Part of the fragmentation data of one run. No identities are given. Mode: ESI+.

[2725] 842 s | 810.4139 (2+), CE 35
• 679.8775: 43
• 680.5212: 39
• 722.6400: 19
• 736.3517: 94
• 737.2040: 100
• 788.0866: 19
• 801.8701: 45
• 1065.4830: 14
• 1164.4890: 29
• 1165.4977: 18

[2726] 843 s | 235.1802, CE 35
• 86.0205: 100
• 166.0784: 6
• 219.1282: 1

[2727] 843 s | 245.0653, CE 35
• 95.1007: 2
• 113.0893: 3
• 120.9866: 1
• 139.0761: 21
• 156.9740: 6
• 191.1265: 1
• 199.1252: 5
• 209.0040: 17
• 226.9281: 100
• 235.7844: 2

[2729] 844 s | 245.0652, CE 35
• 95.0720: 3
• 113.0669: 1
• 121.0829: 2
• 139.0390: 30
• 157.0192: 9
• 191.0820: 2
• 199.1099: 4
• 209.0507: 23
• 226.9116: 100

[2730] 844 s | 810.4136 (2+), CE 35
• 666.0506: 17
• 679.7906: 46
• 680.5386: 49
• 736.3940: 100
• 737.0528: 89
• 787.9215: 20
• 802.2459: 15
• 1164.5083: 38
• 1165.5551: 17
• 1221.5342: 15

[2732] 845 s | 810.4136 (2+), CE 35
• 666.4948: 9
• 680.1063: 47
• 681.0384: 11
• 722.5910: 11
• 736.5858: 100
• 737.6266: 21
• 788.1292: 14
• 802.2051: 26
• 1164.5161: 20
• 1165.5422: 9

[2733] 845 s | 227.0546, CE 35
• 95.0433: 14
• 111.0181: 2
• 120.9925: 7
• 139.0241: 81
• 180.9648: 3
• 185.0675: 2
• 191.1737: 2
• 199.0648: 13
• 209.0119: 100

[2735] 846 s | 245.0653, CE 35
• 95.0694: 3
• 121.0558: 2
• 139.0147: 30
• 157.0517: 9
• 191.1113: 2
• 199.0186: 4
• 209.0096: 22
• 226.9107: 100

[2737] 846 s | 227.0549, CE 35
• 95.0564: 14
• 111.1051: 2
• 120.9945: 7
• 139.0422: 82
• 180.9593: 3
• 191.0929: 2
• 199.0110: 13
• 209.0147: 100

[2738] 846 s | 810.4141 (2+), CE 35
• 680.0955: 80
• 681.1516: 16
• 736.3836: 100
• 737.0591: 91
• 787.8091: 15
• 788.5458: 16
• 802.0336: 18
• 1065.4701: 14
• 1164.5273: 27
• 1165.4402: 17

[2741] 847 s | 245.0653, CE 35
• 95.0227: 3
• 121.0233: 2
• 139.0869: 29
• 156.9811: 9
• 191.1135: 2
• 198.9433: 4
• 209.0080: 23
• 226.9220: 100

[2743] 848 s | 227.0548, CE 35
• 95.0509: 13
• 111.0267: 2
• 121.0119: 7
• 139.0293: 87
• 181.0386: 4
• 191.1484: 2
• 199.1063: 12
• 209.0247: 100

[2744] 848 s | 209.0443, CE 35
• 93.0000: 7
• 120.9819: 100
• 121.9758: 5
• 135.0793: 2
• 139.0138: 3
• 162.9990: 2
• 181.0928: 22
• 182.1414: 1
• 191.0469: 6

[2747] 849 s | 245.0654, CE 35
• 95.0438: 3
• 121.0800: 2
• 139.0242: 29
• 157.0781: 9
• 191.0821: 2
• 199.0679: 4
• 209.1359: 21
• 226.9214: 100

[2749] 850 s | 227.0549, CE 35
• 95.0628: 14
• 110.9999: 2
• 121.0501: 7
• 139.0576: 90
• 181.1097: 3
• 191.0629: 1
• 199.0039: 13
• 209.0305: 100

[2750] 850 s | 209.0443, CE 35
• 65.0028: 1
• 93.0125: 7
• 121.0070: 100
• 122.0714: 5
• 135.1060: 2
• 139.0320: 3
• 163.1414: 2
• 181.0323: 22
• 182.0487: 1
• 191.0376: 6

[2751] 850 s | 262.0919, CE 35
• 227.1121: 3
• 244.3455: 21
• 244.9604: 100

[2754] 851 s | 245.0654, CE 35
• 95.0334: 3
• 121.0195: 2
• 139.0429: 31
• 156.9936: 9
• 191.0304: 2
• 199.0631: 4
• 208.9917: 23
• 226.9003: 100

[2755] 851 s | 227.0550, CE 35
• 95.0115: 14
• 111.0372: 2
• 121.0803: 7
• 139.0082: 87
• 180.9458: 3
• 191.1443: 1
• 198.9796: 12
• 209.0029: 100

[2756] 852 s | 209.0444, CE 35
• 65.0262: 1
• 93.0419: 5
• 121.0581: 100
• 122.0213: 3
• 135.0266: 1
• 139.0624: 2
• 162.9400: 2
• 181.0202: 16
• 191.0721: 5

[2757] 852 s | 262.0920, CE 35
• 226.9615: 3
• 244.8102: 100

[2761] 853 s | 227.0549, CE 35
• 95.1335: 15
• 111.0593: 2
• 121.1244: 8
• 139.0189: 90
• 181.0980: 3
• 185.0804: 1
• 191.1555: 3
• 198.9384: 13
• 204.9532: 1
• 209.0079: 100

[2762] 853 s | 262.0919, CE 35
• 226.9795: 2
• 244.8784: 100

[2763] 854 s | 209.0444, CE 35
• 65.0182: 1
• 93.0797: 5
• 121.0286: 100
• 135.1016: 2
• 139.1163: 2
• 163.0653: 2
• 181.0085: 19
• 190.9890: 5

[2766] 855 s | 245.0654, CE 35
• 95.0420: 3
• 113.1100: 2
• 121.0424: 2
• 139.0210: 29
• 157.0622: 8
• 191.1297: 2
• 199.0349: 3
• 209.0788: 20
• 226.9281: 100

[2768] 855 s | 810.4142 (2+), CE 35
• 666.0394: 24
• 679.8466: 52
• 680.5510: 45
• 722.6444: 22
• 736.3560: 100
• 736.9632: 66
• 737.5739: 31
• 788.1004: 26
• 1164.4745: 29
• 1165.4751: 19

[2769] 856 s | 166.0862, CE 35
• 116.0113: 26
• 120.0552: 100
• 131.0566: 1
• 136.1226: 1
• 148.1786: 5
• 149.0232: 46

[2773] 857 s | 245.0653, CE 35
• 95.0584: 2
• 113.1443: 3
• 121.0954: 2
• 139.0064: 28
• 153.0273: 2
• 156.9386: 9
• 196.1990: 4
• 199.0812: 4
• 209.0292: 20
• 226.9151: 100

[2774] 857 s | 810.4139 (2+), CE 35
• 666.0630: 13
• 679.8627: 30
• 680.6450: 30
• 722.4629: 10
• 736.6093: 100
• 737.5888: 16
• 788.1042: 14
• 801.8506: 12
• 1164.4213: 19
• 1165.4938: 11

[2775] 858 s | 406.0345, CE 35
• 365.0646: 100
• 382.2320: 4
• 382.8531: 28

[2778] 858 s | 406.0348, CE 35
• 365.0672: 100
• 366.0663: 12
• 382.7478: 30
• 383.8205: 4

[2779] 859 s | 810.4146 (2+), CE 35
• 679.8407: 28
• 680.4794: 33
• 722.7524: 14
• 736.5477: 100
• 737.5245: 22
• 788.0506: 14
• 801.7921: 18
• 1065.4697: 8
• 1164.4182: 19
• 1165.4478: 13

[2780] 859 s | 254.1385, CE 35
• 149.0859: 12
• 153.0599: 4
• 176.8220: 2
• 195.0650: 100
• 196.0579: 9
• 209.0125: 2
• 213.0510: 9
• 230.9720: 3
• 236.0758: 2
• 237.1569: 2

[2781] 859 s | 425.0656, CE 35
• 347.0906: 2
• 365.0952: 100
• 381.4008: 2
• 382.8006: 76
• 400.0004: 2
• 400.6797: 4
• 405.9484: 1

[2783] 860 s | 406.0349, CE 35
• 365.0271: 100
• 366.0522: 13
• 382.2855: 5
• 382.8941: 27
• 383.8494: 4
• 400.4870: 1

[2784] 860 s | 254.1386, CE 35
• 149.0163: 13
• 153.1414: 4
• 195.0181: 100
• 196.1316: 9
• 209.0344: 2
• 212.9669: 9
• 230.9313: 2
• 235.0874: 2
• 236.0688: 2
• 237.1743: 2

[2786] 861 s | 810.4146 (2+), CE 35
• 666.0438: 21
• 679.7700: 42
• 680.5324: 51
• 722.5765: 24
• 736.3403: 100
• 737.1477: 97
• 787.8503: 14
• 801.7111: 23
• 1164.4615: 32
• 1165.4990: 22

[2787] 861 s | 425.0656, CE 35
• 347.0875: 2
• 365.0559: 100
• 381.3752: 2
• 382.7376: 76
• 400.4579: 4
• 405.8285: 1
• 407.1266: 1

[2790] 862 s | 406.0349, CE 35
• 365.0631: 100
• 366.0621: 11
• 382.7708: 30
• 383.8187: 3

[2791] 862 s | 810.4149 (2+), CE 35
• 665.8462: 8
• 680.0577: 49
• 681.0078: 11
• 722.6305: 14
• 736.6212: 100
• 737.6089: 17
• 788.1343: 16
• 802.0311: 10
• 1164.4561: 21
• 1165.5073: 11

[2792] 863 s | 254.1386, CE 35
• 149.1438: 13
• 153.0932: 5
• 195.0210: 100
• 196.0295: 10
• 209.0534: 5
• 212.9785: 22
• 231.0039: 5
• 235.1118: 4
• 236.1402: 2
• 237.2906: 4

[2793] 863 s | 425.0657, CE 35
• 347.0851: 2
• 365.0727: 100
• 382.7604: 82
• 400.4791: 5
• 405.9282: 1
• 407.1096: 1

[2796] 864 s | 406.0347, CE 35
• 365.0058: 100
• 366.0204: 13
• 382.7905: 30
• 383.8827: 4

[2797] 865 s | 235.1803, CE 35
• 86.0648: 100
• 87.0363: 7
• 166.0847: 6

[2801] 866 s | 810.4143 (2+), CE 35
• 666.1248: 25
• 680.0723: 86
• 681.0164: 18
• 722.6125: 19
• 736.3452: 100
• 737.1552: 93
• 787.7702: 16
• 801.7699: 20
• 1164.4594: 31
• 1165.4543: 19

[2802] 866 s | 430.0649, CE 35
• 180.0751: 66
• 187.2236: 3
• 188.0547: 7
• 241.9553: 2
• 258.9775: 5
• 333.0039: 11
• 349.7927: 100
• 411.1183: 3
• 412.1917: 5
• 413.0427: 20

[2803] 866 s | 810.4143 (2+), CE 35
• 666.1053: 21
• 680.0841: 81
• 736.3743: 99
• 737.0632: 100
• 787.9197: 16
• 788.5837: 19
• 801.7753: 41
• 802.4664: 16
• 1164.4410: 28
• 1165.4764: 20

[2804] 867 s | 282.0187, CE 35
• 134.0908: 3
• 222.9940: 2
• 241.0018: 100
• 258.8952: 23

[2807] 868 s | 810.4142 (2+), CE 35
• 665.8517: 14
• 666.5443: 14
• 680.0720: 79
• 681.0358: 15
• 736.3820: 96
• 737.1210: 100
• 788.1156: 24
• 801.7615: 20
• 1164.4613: 32
• 1165.5322: 18

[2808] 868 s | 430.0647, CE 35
• 180.0644: 87
• 188.0848: 6
• 258.8787: 6
• 259.7484: 58
• 332.9578: 16
• 349.3161: 28
• 349.9398: 100
• 411.1468: 4
• 412.3210: 9
• 413.0352: 26

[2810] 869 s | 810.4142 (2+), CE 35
• 680.1446: 62
• 681.0015: 15
• 722.7103: 16
• 736.3265: 44
• 737.0856: 100
• 788.6131: 17
• 801.8300: 36
• 802.5108: 29
• 1164.4834: 21
• 1165.5056: 18

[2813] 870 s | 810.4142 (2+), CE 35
• 666.1095: 18
• 679.8273: 52
• 680.4583: 27
• 722.6302: 21
• 736.3983: 100
• 737.1127: 88
• 788.0239: 22
• 801.7366: 21
• 1164.4764: 29
• 1165.5146: 19

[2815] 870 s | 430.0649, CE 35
• 180.0321: 74
• 187.9787: 9
• 332.9709: 14
• 341.1921: 4
• 348.8672: 10
• 349.8267: 100
• 358.2522: 4
• 411.1834: 7
• 412.2941: 4
• 412.9585: 21

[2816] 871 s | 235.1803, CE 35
• 86.0466: 100
• 87.0741: 55
• 151.0727: 8
• 166.1672: 69
• 194.7660: 1
• 218.1331: 2
• 221.1754: 2

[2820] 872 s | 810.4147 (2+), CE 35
• 666.0419: 21
• 679.8228: 55
• 680.5241: 53
• 722.6063: 21
• 736.3386: 100
• 737.0568: 94
• 788.0912: 23
• 801.8588: 26
• 1164.5072: 40
• 1165.4814: 18

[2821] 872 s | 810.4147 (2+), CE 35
• 666.0166: 10
• 679.8071: 26
• 680.5261: 30
• 722.6325: 12
• 736.5967: 100
• 737.5189: 23
• 788.1190: 15
• 801.7551: 25
• 1164.4658: 19
• 1165.5128: 13

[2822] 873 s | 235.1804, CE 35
• 86.0388: 100
• 87.0671: 48
• 151.0384: 7
• 166.1612: 66
• 195.0547: 1
• 218.0114: 3
• 221.1879: 2

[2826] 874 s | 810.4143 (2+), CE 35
• 679.8422: 49
• 680.5726: 41
• 722.6508: 21
• 736.3347: 99
• 737.1374: 100
• 788.1309: 25
• 801.7677: 19
• 1065.3855: 15
• 1164.3546: 30
• 1165.4456: 19

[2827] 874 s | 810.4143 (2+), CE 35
• 666.0713: 11
• 679.7518: 26
• 680.5203: 25
• 722.6476: 13
• 736.5922: 100
• 737.5593: 19
• 788.2034: 12
• 801.8517: 29
• 1164.4563: 17
• 1165.4941: 10

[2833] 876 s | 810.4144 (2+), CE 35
• 666.0456: 13
• 680.0673: 48
• 680.9625: 9
• 722.7225: 14
• 736.5801: 100
• 737.5551: 16
• 788.1048: 17
• 801.7944: 13
• 1164.4885: 19
• 1165.4714: 11

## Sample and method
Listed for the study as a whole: Jatropha curcas, blank sample
Acquired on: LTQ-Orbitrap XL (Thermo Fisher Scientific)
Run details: dev stage: stage 2; tissue: fruit; organism: Jatropha curcas
Data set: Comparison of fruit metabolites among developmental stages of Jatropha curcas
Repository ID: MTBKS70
